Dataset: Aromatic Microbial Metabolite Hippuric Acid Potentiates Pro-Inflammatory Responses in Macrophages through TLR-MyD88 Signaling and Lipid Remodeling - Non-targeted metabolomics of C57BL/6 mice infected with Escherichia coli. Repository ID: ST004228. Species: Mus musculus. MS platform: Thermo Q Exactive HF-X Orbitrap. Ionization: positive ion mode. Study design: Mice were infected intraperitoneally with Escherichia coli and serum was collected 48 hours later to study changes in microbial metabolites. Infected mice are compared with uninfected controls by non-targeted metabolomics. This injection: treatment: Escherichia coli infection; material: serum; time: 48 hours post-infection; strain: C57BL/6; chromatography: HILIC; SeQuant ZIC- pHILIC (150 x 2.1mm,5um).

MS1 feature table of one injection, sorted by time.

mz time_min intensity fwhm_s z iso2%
137.1329 1.32 9.8e5 11 - -
271.2272 1.32 8.8e5 8 - -
149.0965 1.32 7.8e5 9 - -
343.2257 1.32 7.8e5 6 - -
187.1486 1.32 7.2e5 6 - -
345.2432 1.32 6.4e5 7 - -
602.2931 1.32 6.2e5 6 - -
275.2011 1.32 4.9e5 9 - -
189.1643 1.32 4.8e5 19 - -
197.1331 1.32 4.7e5 4 - -
288.2540 1.32 4.7e5 6 - -
215.1436 1.32 4.6e5 6 - -
128.0624 1.32 4.3e5 7 - -
265.2168 1.32 4.3e5 7 - -
257.1542 1.32 4.2e5 4 - -
586.2984 1.32 3.8e5 6 - -
203.1801 1.32 3.8e5 11 - -
253.2531 1.32 3.7e5 7 - -
235.2062 1.32 3.6e5 8 - -
317.2117 1.32 3.4e5 7 - -
314.2695 1.32 3.3e5 4 - -
343.7014 1.32 3.2e5 9 - -
458.3847 1.32 3.1e5 6 - -
217.1227 1.32 3.1e5 4 - -
449.1498 1.32 2.6e5 6 - -
664.3818 1.34 3.2e6 8 1 -
107.0493 1.34 2.4e6 4 - -
275.1691 1.34 1.6e6 9 2 -
263.2011 1.34 1.1e6 7 - -
319.2274 1.34 9.2e5 12 - -
253.2168 1.34 5.4e5 10 - -
422.3402 1.35 3.8e6 7 1 -
337.2743 1.35 1.4e6 26 - -
313.2742 1.35 1.0e6 7 - -
369.3523 1.35 9.6e5 6 - -
339.2900 1.35 9.2e5 17 - -
658.5423 1.35 8.2e5 4 - -
362.9874 1.35 7.7e5 4 - -
636.4596 1.35 6.9e5 4 - -
445.9713 1.35 6.4e5 4 - -
268.1549 1.35 6.4e5 9 - -
634.5422 1.35 6.1e5 4 - -
445.3683 1.35 5.7e5 4 - -
251.2011 1.35 5.4e5 28 - -
311.2587 1.35 5.1e5 9 - -
573.2820 1.35 4.7e5 8 - -
608.3192 1.35 4.5e5 6 - -
255.2325 1.35 3.0e5 10 - -
79.3849 1.37 6.0e6 6 - -
663.4551 1.37 5.6e6 7 1 12
585.3182 1.37 5.0e6 7 1 -
79.4956 1.37 3.8e6 7 - -
429.3737 1.37 3.6e6 7 1 -
498.8048 1.37 3.3e6 6 2 -
389.2546 1.37 2.9e6 7 3 -
178.6155 1.37 2.9e6 7 - -
680.4815 1.37 2.8e6 6 1 -
732.4445 1.37 2.8e6 6 1 -
79.4963 1.37 2.6e6 7 - -
178.6180 1.37 2.5e6 7 - -
362.2984 1.37 2.4e6 4 2 -
712.4546 1.37 2.1e6 7 1 -
141.0663 1.37 1.7e6 9 - -
391.2851 1.37 1.6e6 11 - -
654.3335 1.37 1.6e6 7 1 -
583.3781 1.37 1.4e6 6 2 -
178.8663 1.37 1.2e6 6 - -
728.4498 1.37 1.2e6 7 1 -
637.3070 1.37 1.2e6 8 1 -
376.3141 1.37 1.2e6 6 - -
483.6477 1.37 1.1e6 4 - -
52.5760 1.37 1.1e6 6 - -
178.8688 1.37 1.0e6 6 - -
455.1821 1.37 1.0e6 7 - -
427.2650 1.37 9.0e5 6 3 -
720.4441 1.37 9.0e5 8 - -
52.5764 1.37 8.2e5 4 - -
219.1749 1.37 8.1e5 18 - -
163.1121 1.37 7.9e5 31 - -
203.1072 1.37 7.9e5 10 - -
628.1960 1.37 7.0e5 4 - -
79.6070 1.37 6.9e5 4 - -
517.2193 1.37 6.4e5 8 - -
744.4445 1.37 6.2e5 6 - -
513.8102 1.37 5.5e5 6 - -
351.1558 1.37 5.3e5 10 - -
332.2802 1.37 5.1e5 8 - -
219.1022 1.37 5.1e5 24 - -
219.1710 1.37 5.0e5 4 - -
188.0837 1.37 4.5e5 6 - -
524.2979 1.37 3.2e5 7 - -
357.2153 1.39 6.0e6 7 2 -
425.7756 1.39 5.6e6 7 2 -
107.0495 1.39 4.8e6 16 - -
440.4107 1.39 3.7e6 6 1 -
746.4603 1.39 3.6e6 6 1 -
363.1921 1.39 3.4e6 8 1 -
468.4423 1.39 3.4e6 7 1 -
372.2207 1.39 2.8e6 7 2 -
708.4084 1.39 2.8e6 7 1 -
351.2440 1.39 2.6e6 6 3 -
371.1020 1.39 2.6e6 7 1 -
332.8723 1.39 2.0e6 6 3 -
648.3871 1.39 1.4e6 7 1 -
272.1862 1.39 1.3e6 8 - -
526.3624 1.39 1.3e6 6 2 -
309.5372 1.39 1.1e6 4 - -
355.0705 1.39 1.1e6 7 - -
603.2929 1.39 1.1e6 8 1 -
419.2548 1.39 9.9e5 7 - -
748.4389 1.39 9.8e5 7 - -
636.3869 1.39 9.5e5 4 - -
554.1773 1.39 9.0e5 8 - -
292.1929 1.39 8.8e5 6 - -
463.8021 1.39 7.4e5 7 - -
263.6850 1.39 7.3e5 8 - -
406.7861 1.39 7.3e5 13 - -
554.4788 1.39 7.2e5 6 - -
445.1212 1.39 6.7e5 6 - -
547.2299 1.39 6.6e5 9 - -
608.3923 1.39 6.1e5 4 - -
676.3818 1.39 6.1e5 6 - -
652.3818 1.39 6.1e5 13 - -
702.2144 1.39 6.0e5 4 - -
480.1584 1.39 5.6e5 7 - -
304.8652 1.39 5.6e5 4 - -
292.4437 1.39 5.5e5 7 - -
458.4214 1.39 5.3e5 4 - -
379.2286 1.39 5.1e5 6 - -
427.2525 1.39 4.8e5 4 - -
341.3058 1.39 4.2e5 13 - -
250.1550 1.39 4.1e5 4 - -
415.3216 1.39 4.0e5 7 - -
387.2260 1.39 3.4e5 10 - -
315.2537 1.39 2.7e5 7 - -
313.2380 1.39 2.5e5 9 - -
256.8511 1.41 4.4e6 8 3 -
223.0643 1.41 4.2e6 9 - -
599.3915 1.41 3.8e6 7 1 -
451.3192 1.41 2.6e6 18 1 -
297.0831 1.41 2.5e6 7 - -
430.2445 1.41 1.7e6 7 - -
694.3929 1.41 1.2e6 9 1 -
389.1125 1.41 1.0e6 6 - -
567.3651 1.41 8.6e5 7 - -
446.2393 1.41 8.1e5 11 - -
322.0783 1.41 7.9e5 9 - -
456.7945 1.41 7.5e5 6 2 -
399.2513 1.41 7.4e5 12 - -
251.0473 1.41 7.3e5 25 - -
190.0719 1.41 7.1e5 6 - -
224.0638 1.41 7.0e5 9 - -
381.1664 1.41 6.9e5 24 - -
225.0435 1.41 4.7e5 9 - -
199.0372 1.41 4.5e5 20 - -
281.0514 1.41 4.5e5 7 - -
430.3899 1.41 4.4e5 7 - -
248.0596 1.41 4.1e5 4 - -
490.2658 1.41 3.9e5 17 - -
207.1749 1.41 3.7e5 27 - -
397.1613 1.41 2.9e5 4 - -
159.0808 1.41 2.7e5 17 - -
237.1491 1.43 3.5e6 8 1 -
255.1597 1.43 3.0e6 9 - -
322.2126 1.43 2.0e6 9 2 -
181.0864 1.43 1.5e6 7 - -
526.3135 1.43 6.9e5 17 - -
299.0624 1.43 6.3e5 9 - -
420.3117 1.43 6.1e5 7 - -
151.1486 1.43 5.6e5 21 - -
332.1202 1.43 5.4e5 10 - -
379.2851 1.43 4.7e5 16 - -
403.2850 1.43 4.6e5 17 - -
414.3223 1.43 4.3e5 10 - -
337.2176 1.43 3.8e5 7 - -
435.2502 1.43 3.8e5 12 - -
298.0825 1.43 3.7e5 6 - -
317.2481 1.43 3.7e5 16 - -
263.2376 1.45 2.6e6 18 1 -
355.2850 1.45 2.4e6 17 1 -
429.1877 1.45 2.1e6 7 1 -
315.2048 1.45 2.1e6 18 2 -
460.2551 1.45 1.8e6 16 1 -
437.2655 1.45 1.1e6 19 - -
177.0875 1.45 1.0e6 20 - -
245.2270 1.45 9.1e5 17 - -
357.3005 1.45 8.5e5 18 - -
221.1178 1.45 7.8e5 27 - -
50.4760 1.45 7.5e5 16 - -
277.1806 1.45 5.9e5 20 - -
50.4764 1.45 5.0e5 15 - -
451.2447 1.45 4.5e5 16 - -
227.2012 1.45 4.4e5 13 - -
285.2906 1.45 3.9e5 4 - -
452.2769 1.45 3.5e5 20 - -
358.2595 1.45 3.3e5 11 - -
326.2696 1.45 3.3e5 13 - -
453.2605 1.47 2.5e6 11 1 -
415.2124 1.47 2.0e6 21 1 -
469.2555 1.47 1.4e6 18 - -
84.2842 1.47 9.0e5 17 - -
455.2397 1.47 8.8e5 19 - -
732.5555 1.47 8.1e5 19 - -
470.2872 1.47 8.0e5 17 - -
323.1245 1.47 6.2e5 18 - -
502.2773 1.47 6.0e5 17 - -
84.2850 1.47 5.9e5 17 - -
265.2532 1.47 5.7e5 18 - -
734.5714 1.47 5.7e5 27 - -
486.2820 1.47 5.2e5 17 - -
467.2398 1.47 4.6e5 17 - -
357.0500 1.47 3.5e5 7 - -
309.1704 1.47 3.3e5 4 - -
189.6406 1.47 3.0e5 6 - -
485.3596 1.49 3.1e6 22 1 -
485.2504 1.49 2.2e6 19 1 -
360.2024 1.49 2.2e6 9 - -
193.1391 1.49 8.0e5 26 - -
404.2078 1.49 6.6e5 24 - -
209.1542 1.49 5.7e5 32 - -
387.1936 1.49 4.3e5 18 - -
153.1279 1.49 3.5e5 21 - -
225.1856 1.49 3.4e5 9 - -
528.2926 1.49 3.3e5 16 - -
193.1593 1.49 3.3e5 15 - -
169.1269 1.49 3.3e5 9 - -
187.1123 1.49 2.6e5 6 - -
387.1812 1.50 1.1e6 19 - -
239.1648 1.50 1.0e6 29 - -
280.1863 1.50 6.2e5 19 - -
267.1233 1.50 4.7e5 18 - -
427.1721 1.50 4.3e5 16 - -
191.1072 1.50 4.1e5 17 - -
379.1873 1.50 3.4e5 17 - -
60.7949 1.50 3.4e5 19 - -
472.2663 1.50 3.3e5 10 - -
267.1961 1.50 2.6e5 6 - -
363.2173 1.52 8.8e5 19 - -
244.1550 1.52 4.9e5 27 - -
306.1918 1.52 4.3e5 18 - -
177.0915 1.52 4.1e5 20 - -
175.1123 1.52 3.7e5 20 - -
621.3049 1.52 3.4e5 18 - -
583.2565 1.52 3.2e5 4 - -
123.1172 1.54 1.8e6 31 - -
371.1820 1.54 9.4e5 18 - -
413.1925 1.54 8.9e5 18 - -
244.1913 1.54 7.7e5 17 - -
267.1597 1.54 6.2e5 20 - -
269.1753 1.54 5.0e5 25 - -
213.1491 1.54 4.8e5 31 - -
253.1803 1.54 4.8e5 43 - -
79.0518 1.54 3.9e5 19 - -
311.1859 1.54 3.7e5 22 - -
399.3265 1.54 2.8e5 8 - -
335.2223 1.54 2.7e5 10 - -
137.0965 1.56 1.5e6 22 - -
209.1178 1.56 1.0e6 24 - -
211.1334 1.56 9.4e5 26 - -
125.0965 1.56 9.2e5 25 - -
195.1385 1.56 8.9e5 25 - -
253.1440 1.56 8.6e5 38 - -
151.1122 1.56 7.4e5 37 - -
226.1807 1.56 7.2e5 18 - -
376.2338 1.56 7.1e5 22 - -
448.2298 1.56 5.0e5 15 - -
251.1648 1.56 4.9e5 24 - -
325.2017 1.56 3.9e5 11 - -
304.1762 1.56 3.7e5 21 - -
149.0602 1.58 9.7e5 26 - -
284.2954 1.58 7.6e5 25 - -
241.1805 1.58 6.0e5 18 - -
169.1228 1.58 5.4e5 36 - -
347.2270 1.58 5.3e5 18 - -
197.1542 1.58 3.9e5 20 - -
374.3273 1.58 3.7e5 15 - -
205.0865 1.58 3.5e5 17 - -
112.0873 1.58 3.1e5 10 - -
205.1593 1.58 3.0e5 12 - -
257.5199 1.58 2.8e5 8 - -
400.1804 1.60 7.8e5 24 - -
369.1663 1.60 7.3e5 16 - -
235.1335 1.60 3.5e5 12 - -
461.2583 1.60 2.8e5 6 - -
121.1016 1.62 2.0e6 24 - -
225.1491 1.62 1.3e6 25 - -
300.2903 1.62 1.1e6 21 - -
328.3216 1.62 9.7e5 22 - -
419.7756 1.62 8.4e5 25 - -
265.1805 1.62 6.7e5 29 - -
99.0807 1.62 6.3e5 20 - -
417.3371 1.62 5.8e5 21 - -
229.1440 1.62 5.1e5 29 - -
95.0495 1.62 4.5e5 20 - -
183.1385 1.62 4.1e5 24 - -
191.1799 1.62 3.6e5 22 - -
83.0494 1.62 3.6e5 10 - -
320.2074 1.62 3.3e5 9 - -
109.1015 1.63 2.8e6 36 - -
141.0914 1.63 1.4e6 26 - -
107.0859 1.63 1.2e6 26 - -
228.1964 1.63 7.9e5 20 - -
372.3480 1.63 7.1e5 22 - -
274.1654 1.63 6.2e5 19 - -
135.0808 1.63 6.1e5 45 - -
121.0652 1.63 5.6e5 24 - -
295.1911 1.63 4.8e5 20 - -
281.1754 1.63 4.7e5 25 - -
285.2906 1.63 2.9e5 9 - -
399.1770 1.65 3.7e6 22 - -
265.1966 1.65 2.9e6 20 2 -
155.1071 1.65 1.2e6 32 - -
375.3670 1.65 1.2e6 25 - -
139.0758 1.65 1.1e6 31 - -
113.0600 1.65 8.8e5 31 - -
244.2277 1.65 6.1e5 20 - -
195.1022 1.65 6.0e5 24 - -
432.2390 1.65 5.1e5 21 - -
223.1335 1.65 5.0e5 24 - -
281.1390 1.65 4.7e5 21 - -
207.1021 1.65 4.6e5 25 - -
285.1702 1.65 4.3e5 18 - -
165.1279 1.65 4.1e5 31 - -
341.1964 1.65 3.5e5 18 - -
111.0808 1.67 2.0e6 21 - -
271.1784 1.67 1.5e6 16 2 -
153.0914 1.67 1.2e6 24 - -
268.1913 1.67 7.3e5 20 - -
188.1287 1.67 6.4e5 30 - -
199.1334 1.67 6.3e5 27 - -
225.1127 1.67 5.6e5 29 - -
177.1279 1.67 5.0e5 36 - -
344.2075 1.67 4.3e5 20 - -
127.1121 1.67 4.1e5 24 - -
283.1546 1.67 4.1e5 16 - -
316.2016 1.67 3.1e5 11 - -
97.0651 1.69 3.7e6 17 - -
109.0652 1.69 1.4e6 24 - -
101.0600 1.69 1.4e6 24 - -
127.0757 1.69 8.0e5 30 - -
344.3167 1.69 7.2e5 29 - -
701.5606 1.69 6.8e5 25 - -
731.6075 1.69 6.7e5 25 - -
260.1499 1.69 6.6e5 29 - -
125.0601 1.69 6.3e5 32 - -
318.1918 1.69 6.3e5 24 - -
241.1439 1.69 5.2e5 26 - -
211.0970 1.69 3.8e5 11 - -
332.2072 1.69 3.6e5 8 - -
79.0525 1.69 3.4e5 20 - -
258.1341 1.69 3.0e5 13 - -
374.3636 1.71 5.2e6 25 - -
99.0444 1.71 1.4e6 22 - -
181.1228 1.71 1.4e6 26 - -
227.1284 1.71 1.0e6 29 - -
197.1178 1.71 7.9e5 27 - -
356.3529 1.71 6.9e5 21 - -
290.1603 1.71 6.4e5 21 - -
239.1284 1.71 5.6e5 32 - -
251.1284 1.71 5.5e5 26 - -
546.2838 1.71 5.0e5 6 - -
334.1866 1.71 4.1e5 13 - -
269.1389 1.71 3.8e5 17 - -
276.1811 1.71 3.3e5 12 - -
255.1232 1.71 3.2e5 13 - -
267.1724 1.71 3.2e5 24 - -
346.2231 1.73 4.9e6 25 - -
169.0864 1.73 2.8e6 19 1 -
115.0757 1.73 2.3e6 21 - -
362.7596 1.73 1.8e6 13 2 -
360.2387 1.73 1.7e6 24 - -
346.3321 1.73 9.3e5 11 - -
171.1021 1.73 7.5e5 30 - -
246.1706 1.73 7.1e5 29 - -
361.2744 1.73 6.8e5 30 - -
390.2493 1.73 6.2e5 22 - -
729.5915 1.73 4.8e5 12 - -
460.2661 1.73 4.5e5 17 - -
143.1071 1.73 4.1e5 58 - -
246.1342 1.73 4.0e5 17 - -
89.5908 1.73 3.9e5 18 - -
178.0867 1.73 3.8e5 10 - -
89.5916 1.73 3.3e5 15 - -
498.2894 1.73 2.7e5 12 - -
703.5764 1.75 3.7e6 26 1 -
278.1863 1.75 3.2e6 16 2 -
183.1021 1.75 1.7e6 29 - -
242.1756 1.75 1.5e6 11 3 -
184.0610 1.75 1.3e6 16 - -
215.1284 1.75 9.4e5 18 - -
362.2179 1.75 4.6e5 28 - -
732.6105 1.75 4.3e5 7 - -
129.0913 1.75 4.1e5 21 - -
248.1499 1.75 4.1e5 16 - -
104.1073 1.77 2.7e6 15 - -
428.3742 1.77 1.3e6 12 - -
500.2779 1.77 1.2e6 19 1 -
262.1655 1.77 1.2e6 19 - -
139.1121 1.77 1.0e6 26 - -
548.3726 1.77 9.9e5 15 - -
